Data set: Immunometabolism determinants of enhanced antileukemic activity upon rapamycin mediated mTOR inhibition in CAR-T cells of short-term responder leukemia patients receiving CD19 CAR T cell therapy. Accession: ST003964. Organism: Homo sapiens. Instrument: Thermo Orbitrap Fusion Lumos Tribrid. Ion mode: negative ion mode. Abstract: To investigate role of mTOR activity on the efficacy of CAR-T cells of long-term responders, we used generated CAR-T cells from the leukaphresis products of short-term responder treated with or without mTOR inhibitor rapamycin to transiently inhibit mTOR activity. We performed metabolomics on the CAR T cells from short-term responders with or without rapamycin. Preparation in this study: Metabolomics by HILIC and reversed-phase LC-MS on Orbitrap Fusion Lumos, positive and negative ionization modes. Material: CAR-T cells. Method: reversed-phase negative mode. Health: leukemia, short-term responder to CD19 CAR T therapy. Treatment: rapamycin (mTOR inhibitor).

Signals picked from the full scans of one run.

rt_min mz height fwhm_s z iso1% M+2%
11.55 228.9939 1.0e6 40 - - -
11.63 201.1132 3.8e6 5 1 11 -
11.64 116.9285 2.8e6 8 - - -
11.75 116.9285 3.1e6 7 - - -
11.79 241.0105 8.7e5 86 - - -
11.80 112.9856 3.1e6 5 - - -
11.80 299.1864 8.6e5 16 1 18 -
11.83 228.1605 3.3e6 5 1 13 -
11.92 259.0010 1.4e6 67 - - -
11.93 116.9285 3.4e6 10 - - -
11.93 112.9856 3.1e6 5 - - -
11.99 228.9908 1.2e6 17 - - -
12.05 215.1287 3.8e6 5 1 11 6
12.08 116.9285 3.7e6 9 - - -
12.08 112.9856 3.4e6 9 - - -
12.08 247.0008 1.5e6 18 - - -
12.10 180.9895 7.6e5 47 - - -
12.17 112.9856 3.3e6 6 - - -
12.21 242.1761 8.6e6 4 1 14 -
12.27 261.0572 9.8e5 4 - - -
12.30 116.9285 4.5e6 13 - - -
12.30 112.9856 3.7e6 9 - - -
12.30 279.0070 2.0e6 8 1 7 -
12.37 274.9953 8.3e5 80 - - -
12.39 223.0000 1.3e6 29 - - -
12.42 246.9812 1.6e6 7 - - -
12.42 321.0175 7.2e5 89 - - -
12.43 116.9285 4.6e6 8 - - -
12.44 229.1445 2.3e6 4 1 13 -
12.44 273.0166 1.1e6 68 - - -
12.45 192.9894 1.1e6 57 - - -
12.45 303.2178 7.8e5 5 1 17 -
12.47 116.9285 5.0e6 3 - - -
12.47 325.1657 7.6e5 7 1 21 -
12.48 281.1756 1.2e6 4 1 16 -
12.49 238.9948 1.1e6 20 - - -
12.49 218.9884 1.1e6 15 - - -
12.51 264.9914 3.1e6 8 1 6 -
12.51 260.9972 7.6e5 34 - - -
12.54 220.9843 8.0e5 27 - - -
12.57 116.9286 5.2e6 8 - - -
12.57 296.9979 2.5e6 7 1 6 -
12.57 268.9853 7.5e5 58 - - -
12.61 305.0230 1.0e6 55 - - -
12.61 202.9937 7.2e5 49 - - -
12.61 186.9988 7.7e5 55 - - -
12.65 324.9923 7.9e5 68 - - -
12.67 278.9877 1.3e6 7 - - -
12.70 116.9285 5.6e6 5 - - -
12.70 207.1026 9.7e5 5 - - -
12.71 229.0093 8.1e5 33 - - -
12.74 265.1477 3.4e6 37 1 15 -
12.75 116.9285 5.7e6 3 - - -
12.75 276.9914 1.2e6 66 - - -
12.76 214.9937 8.5e5 42 - - -
12.78 240.9906 2.5e6 5 1 6 -
12.78 291.0074 2.1e6 53 - - -
12.78 193.0870 1.7e6 5 1 12 -
12.79 243.1601 2.6e6 5 1 13 -
12.79 283.0009 1.3e6 50 - - -
12.80 116.9285 5.5e6 3 - - -
12.81 285.2070 2.9e6 9 1 18 -
12.82 319.0020 1.0e6 60 - - -
12.82 303.0073 8.9e5 54 - - -
12.84 329.0043 1.0e6 27 - - -
12.84 287.0125 9.5e5 41 - - -
12.84 333.0176 7.9e5 75 - - -
12.85 256.9854 3.3e6 4 1 7 33
12.87 116.9285 5.9e6 5 - - -
12.87 305.0034 1.3e6 37 - - -
12.89 361.0103 1.1e6 62 - - -
12.89 253.1445 9.1e5 4 - - -
12.89 209.1546 7.8e5 4 - - -
12.90 311.1688 1.3e6 63 - - -
12.91 356.9987 1.5e6 49 - - -
12.93 272.9969 8.1e5 51 - - -
12.94 320.9980 1.4e6 28 - - -
12.95 337.0293 1.1e6 49 - - -
12.95 315.0075 8.0e5 57 - - -
12.95 318.9825 7.4e5 37 - - -
12.96 281.0032 7.8e5 17 - - -
12.97 284.9969 9.1e5 59 - - -
12.97 280.9851 7.8e5 49 - - -
12.99 331.2490 5.7e6 4 1 18 -
13.00 116.9285 6.7e6 4 - - -
13.00 314.9887 1.7e6 5 - - -
13.00 335.0136 7.8e5 60 - - -
13.03 262.9946 7.1e5 75 - - -
13.04 274.9759 1.8e6 4 - - -
13.05 332.9982 8.8e5 63 - - -
13.07 447.1344 1.2e6 12 1 20 -
13.08 346.9947 9.6e5 18 - - -
13.09 323.0136 1.9e6 59 - - -
13.09 379.0008 1.2e6 57 - - -
13.09 300.9918 1.1e6 51 - - -
13.10 204.9893 7.9e5 59 - - -
13.12 309.1710 1.8e6 5 1 19 -
13.13 338.9885 9.5e5 25 - - -
13.14 257.1758 9.1e5 5 - - -
13.14 293.1761 8.6e6 5 1 18 -
13.14 116.9285 7.3e6 8 - - -
13.14 236.1054 2.6e6 5 1 14 -
13.14 221.1547 1.7e6 5 1 13 -
13.14 279.1598 1.2e6 5 - - -
13.14 361.1633 9.3e5 4 1 18 -
13.16 374.9893 1.1e6 28 - - -
13.16 325.0097 1.1e6 29 - - -
13.17 207.1390 3.2e6 7 1 17 -
13.17 191.1078 2.1e6 5 1 11 -
13.22 116.9285 7.4e6 3 - - -
13.22 374.2447 3.2e6 4 1 23 -
13.22 420.2507 1.3e6 4 1 24 -
13.23 355.0197 1.7e6 58 1 13 50
13.23 337.0098 1.0e6 41 - - -
13.24 298.9943 8.4e5 13 - - -
13.25 365.0043 7.9e5 62 - - -
13.26 309.1710 1.7e6 4 1 18 -
13.26 411.0079 7.6e5 68 - - -
13.26 369.0353 7.5e5 51 - - -
13.27 353.0041 9.8e5 59 - - -
13.27 317.0043 8.0e5 89 - - -
13.27 302.9880 7.2e5 38 - - -
13.28 395.2437 9.5e5 4 1 29 -
13.29 308.9980 1.6e6 60 - - -
13.29 350.9888 7.5e5 42 - - -
13.30 285.2070 1.1e6 7 1 21 -
13.31 341.0040 1.7e6 65 - - -
13.33 385.0104 8.8e5 69 - - -
13.34 343.0004 1.1e6 32 - - -
13.34 322.9942 1.0e6 41 - - -
13.34 331.0015 7.6e5 65 - - -
13.35 370.9947 8.9e5 42 - - -
13.35 377.0044 7.9e5 60 - - -
13.35 382.9952 7.2e5 55 - - -
13.36 363.0075 8.2e5 52 - - -
13.37 116.9285 7.9e6 7 - - -
13.37 239.1289 2.0e6 4 1 16 -
13.37 195.1390 1.1e6 4 - - -
13.39 397.0107 8.9e5 49 - - -
13.40 355.0003 1.2e6 35 - - -
13.40 395.0139 7.9e5 61 - - -
13.41 417.0171 8.8e5 59 - - -
13.41 387.0074 7.2e5 55 - - -
13.42 375.0068 9.3e5 41 - - -
13.46 431.1840 6.4e6 4 1 23 4
13.46 313.2386 1.5e6 6 1 19 -
13.46 415.0019 9.6e5 48 - - -
13.48 116.9285 7.9e6 4 - - -
13.49 293.1763 3.0e6 4 1 18 -
13.49 285.2070 1.7e6 6 1 18 -
13.50 194.0823 3.5e6 4 1 12 -
13.52 116.9285 8.7e6 6 - - -
13.55 435.0077 9.6e5 52 - - -
13.56 449.0235 7.7e5 58 - - -
13.56 447.0081 7.4e5 58 - - -
13.58 419.0139 8.3e5 44 - - -
13.61 116.9285 8.5e6 2 - - -
13.63 372.9912 7.9e5 36 - - -
13.65 655.1485 1.5e6 4 1 26 -
13.67 467.0139 7.9e5 54 - - -
13.69 452.9985 7.5e5 51 - - -
13.70 437.0047 7.6e5 55 - - -
13.77 499.0204 7.1e5 66 - - -
13.89 116.9285 9.8e6 5 - - -
13.92 116.9285 1.0e7 5 - - -
14.01 524.2781 1.7e6 4 1 29 -
14.07 500.2781 3.8e6 4 1 27 -
14.09 285.2069 7.6e5 6 - - -
14.10 116.9285 1.1e7 9 - - -
14.10 239.0674 9.8e5 4 - - -
14.15 116.9285 1.0e7 3 - - -
14.20 526.2938 1.6e6 4 1 24 -
14.21 116.9285 1.0e7 5 - - -
14.21 297.1531 7.2e5 35 - - -
14.23 233.1547 1.6e6 4 1 16 -
14.23 288.9410 8.5e5 4 - - -
14.23 286.9438 8.0e5 5 - - -
14.26 327.2542 1.1e6 5 1 22 -
14.27 221.1547 1.9e6 3 1 18 -
14.30 116.9285 1.1e7 6 - - -
14.36 747.5660 7.4e5 79 - - -
14.37 297.2437 7.5e5 4 - - -
14.40 116.9285 1.1e7 2 - - -
14.49 116.9285 1.1e7 11 - - -
14.56 750.5438 8.5e5 74 - - -
14.57 804.5758 9.0e5 92 - - -
14.60 372.1429 8.8e5 41 - - -
14.62 116.9285 1.1e7 5 - - -
14.63 528.3094 8.9e5 5 1 35 -
14.65 250.1448 2.5e6 4 1 15 -
14.78 116.9285 1.1e7 23 - - -
14.83 249.1496 1.1e6 4 - - -
14.95 369.3009 1.3e6 6 1 28 -
14.96 818.5554 1.2e6 43 1 48 17
15.02 766.5393 9.9e5 46 - - -
15.08 339.2905 1.0e6 5 - - -
15.17 116.9285 1.0e7 5 - - -
15.28 116.9285 1.1e7 3 - - -
15.36 293.1794 3.3e6 59 1 15 -
15.49 116.9285 1.2e7 17 - - -
15.50 182.9886 1.2e7 179 - - -
15.50 228.9940 3.4e6 157 - - -
15.57 321.2107 1.1e6 62 - - -
15.57 387.0260 1.1e6 227 - - -
15.58 411.3483 1.4e6 5 1 27 -
15.61 116.9285 1.2e7 4 - - -
15.64 465.4313 8.6e5 7 - - -
15.67 173.0455 1.2e6 82 - - -
15.68 134.8946 1.7e6 6 - - -
15.68 116.9285 1.3e7 6 - - -
15.68 117.9286 1.6e6 184 - - -
15.70 144.9235 8.8e6 42 - - -
15.76 381.3374 1.0e6 6 - - -
15.77 239.0597 8.3e5 5 - - -
15.77 223.0284 7.3e5 6 - - -
15.78 116.9285 1.2e7 4 - - -
15.81 298.9431 1.2e7 21 1 4 -
15.92 116.9285 9.7e6 3 - - -
15.92 144.9234 8.9e6 4 - - -
15.94 451.0391 7.8e5 216 - - -
15.96 326.9888 1.1e6 91 - - -
15.99 144.9234 1.0e7 4 - - -
16.00 116.9285 1.2e7 6 - - -
16.00 100.9336 8.6e6 74 - - -
16.00 115.9207 8.0e6 65 - - -
16.00 132.9234 5.1e6 62 - - -
16.00 145.9236 1.3e6 56 - - -
16.00 101.9338 1.0e6 63 - - -
16.04 291.0073 9.0e5 104 - - -
16.10 241.0104 8.5e5 95 - - -
16.11 419.0327 9.7e5 113 - - -
16.14 116.9285 8.8e6 5 - - -
16.14 373.0103 1.9e6 143 - - -
16.14 259.0008 9.4e5 104 - - -
16.14 273.0165 7.4e5 97 - - -
16.14 551.0330 7.1e5 138 - - -
16.29 453.3951 9.6e5 7 1 34 -
16.32 354.9833 7.2e5 80 - - -
16.34 351.0077 1.2e6 94 - - -
16.35 358.9948 2.1e6 89 - - -
16.35 405.0169 2.1e6 97 - - -
16.36 391.0011 2.4e6 83 - - -
16.44 116.9285 7.3e6 33 - - -
16.52 423.3845 1.3e6 6 1 27 -
16.52 371.0140 1.1e6 85 - - -
16.53 324.9919 1.0e6 92 - - -
16.53 415.0023 8.6e5 89 - - -
16.53 370.9948 8.2e5 97 - - -
16.54 322.9940 9.3e5 85 - - -
16.54 463.0218 8.5e5 101 - - -
16.56 401.0052 1.7e6 101 - - -
16.56 418.9961 1.7e6 64 - - -
16.56 339.0072 1.4e6 96 - - -
16.56 307.0000 1.2e6 85 - - -
16.56 416.9996 1.0e6 83 - - -
16.56 447.0274 9.7e5 108 - - -
16.56 406.9961 9.2e5 72 - - -
16.56 346.9947 7.5e5 89 - - -
16.59 325.1843 3.3e6 28 1 19 -
16.59 356.9984 2.1e6 32 - - -
16.59 437.0233 1.7e6 94 - - -
16.59 339.1998 1.6e6 23 - - -
16.59 469.0295 1.3e6 100 - - -
16.59 367.0018 1.0e6 93 - - -
16.59 435.0079 9.4e5 85 - - -
16.59 355.0004 8.9e5 98 - - -
16.59 334.9950 8.6e5 98 - - -
16.59 286.9931 8.6e5 82 - - -
16.59 413.0052 8.6e5 95 - - -
16.59 363.0068 8.4e5 73 - - -
16.59 350.9888 8.1e5 51 - - -
16.59 435.0272 7.6e5 90 - - -
16.60 423.0078 2.5e6 55 1 13 -
16.60 455.0141 1.9e6 68 1 14 -
16.60 433.0116 1.5e6 90 - - -
16.60 368.9985 1.5e6 91 - - -
16.60 389.0049 1.4e6 68 - - -
16.60 376.9855 1.2e6 30 - - -
16.60 408.9922 1.2e6 33 - - -
16.60 399.0084 1.1e6 91 - - -
16.60 383.0140 1.1e6 128 - - -
16.60 415.0210 1.0e6 104 - - -
16.60 403.0206 1.0e6 80 - - -
16.60 449.0059 1.0e6 74 - - -
16.60 431.0151 1.0e6 89 - - -
16.60 403.0015 9.4e5 85 - - -
16.60 336.9922 9.0e5 98 - - -
16.60 485.0243 8.5e5 57 - - -
16.60 344.9968 8.5e5 25 - - -
16.60 374.9894 8.0e5 94 - - -
16.60 503.0151 7.9e5 66 - - -
16.60 461.0059 7.9e5 88 - - -
16.60 466.9963 7.9e5 55 - - -
16.60 302.9878 7.4e5 73 - - -
16.60 531.0089 7.3e5 64 - - -
16.60 352.9865 7.2e5 49 - - -
16.60 377.0041 7.1e5 65 - - -
16.61 439.0024 1.1e6 52 - - -
16.62 463.0024 8.5e5 82 - - -
16.63 453.0181 1.0e6 83 - - -
16.63 537.0174 9.1e5 119 - - -
16.63 479.0336 8.3e5 91 - - -
16.63 533.0052 7.4e5 86 - - -
16.64 386.9895 1.1e6 72 - - -
16.64 384.9930 9.0e5 57 - - -
16.64 428.9995 7.8e5 84 - - -
16.64 468.9925 7.5e5 61 - - -
16.64 495.0084 7.5e5 94 - - -
16.64 430.9959 7.4e5 85 - - -
16.65 311.1688 3.6e6 20 - - -
16.65 265.1478 3.0e6 66 - - -
16.65 465.0178 1.5e6 97 - - -
16.65 421.0117 1.4e6 60 - - -
16.65 481.0122 1.0e6 86 - - -
16.65 445.0117 8.4e5 102 - - -
16.65 513.0183 8.1e5 91 - - -
16.65 380.9983 8.1e5 100 - - -
16.65 343.0004 7.3e5 91 - - -
16.65 331.0005 7.2e5 89 - - -
16.68 473.0047 1.1e6 62 - - -
16.68 499.0028 8.7e5 57 - - -
16.68 382.9954 7.4e5 89 - - -
16.69 497.0241 1.2e6 90 - - -
16.69 505.0111 1.0e6 103 - - -
16.69 471.0086 9.4e5 73 - - -
16.69 547.0210 9.0e5 97 - - -
16.69 529.0304 8.6e5 103 - - -
16.69 280.9837 8.0e5 24 - - -
16.70 440.9985 1.2e6 35 - - -
16.71 112.9856 8.2e6 208 - - -
16.73 451.0023 1.6e6 66 - - -
16.73 519.0265 1.1e6 106 - - -
16.74 483.0084 1.5e6 84 - - -
16.74 487.0202 1.4e6 93 1 17 -
16.74 515.0145 1.1e6 88 - - -
16.74 500.9990 9.2e5 70 - - -
16.75 248.9604 1.4e6 20 - - -
16.77 501.0359 8.5e5 108 - - -
16.77 316.9480 1.0e6 18 - - -
16.77 223.0284 7.8e5 20 - - -
16.88 396.8910 8.2e5 8 - - -
16.90 328.9038 1.1e6 9 - - -
16.91 260.9162 9.5e5 11 - - -
16.93 340.8594 1.8e6 7 - - -
16.94 192.9288 3.4e6 11 1 4 40
16.94 146.9234 2.3e6 10 - - -
16.94 158.9786 2.1e6 8 1 12 17
16.94 342.8549 1.4e6 7 1 8 30
16.94 148.9188 9.7e5 9 - - -
16.94 102.9336 8.1e5 9 - - -
16.94 306.9094 7.1e5 5 - - -
16.97 129.9363 7.3e5 19 - - -
16.98 322.8869 1.4e6 8 - - -
16.98 242.9435 1.0e6 16 - - -
16.98 173.9262 9.0e5 16 - - -
16.98 390.8740 7.2e5 8 - - -
16.99 174.9561 7.2e6 13 1 3 -
16.99 304.9142 7.8e5 8 - - -
17.08 116.9285 5.6e6 21 - - -
17.08 804.5758 9.0e5 24 1 49 15
17.11 231.9316 1.3e6 41 - - -
17.80 217.8655 1.4e6 69 - - -
17.83 125.8732 7.2e5 48 - - -
17.84 215.8685 2.3e6 69 1 2 -
17.89 146.9659 1.6e6 14 - - -
17.89 243.8993 1.1e6 5 - - -
17.89 252.9163 8.2e5 9 - - -
17.92 115.9208 9.3e5 13 1 10 -
17.95 209.8338 1.3e6 9 - - -
17.95 134.8947 7.6e5 11 - - -
17.96 205.8398 4.0e6 10 1 2 94
17.96 255.8223 1.0e6 6 - - -
17.96 257.8192 9.5e5 6 - - -
17.97 197.8080 9.9e6 6 1 2 48
17.97 195.8112 8.1e6 6 - - -
17.97 201.8021 1.0e6 5 - - -
17.97 114.9342 9.0e5 8 - - -
17.98 116.9285 1.9e7 8 - - -
17.98 117.9286 2.2e6 8 1 8 -
17.98 216.8538 1.3e6 5 - - -
17.98 261.8509 8.4e5 11 1 12 -
17.99 144.9235 8.6e5 14 - - -
18.00 222.8300 7.7e5 8 - - -
18.01 243.8993 8.1e5 4 - - -
18.10 112.9856 3.3e6 63 - - -
18.17 144.9919 7.3e5 26 - - -
18.19 225.8974 1.8e6 62 1 3 -
18.32 352.8536 9.4e5 69 1 9 -
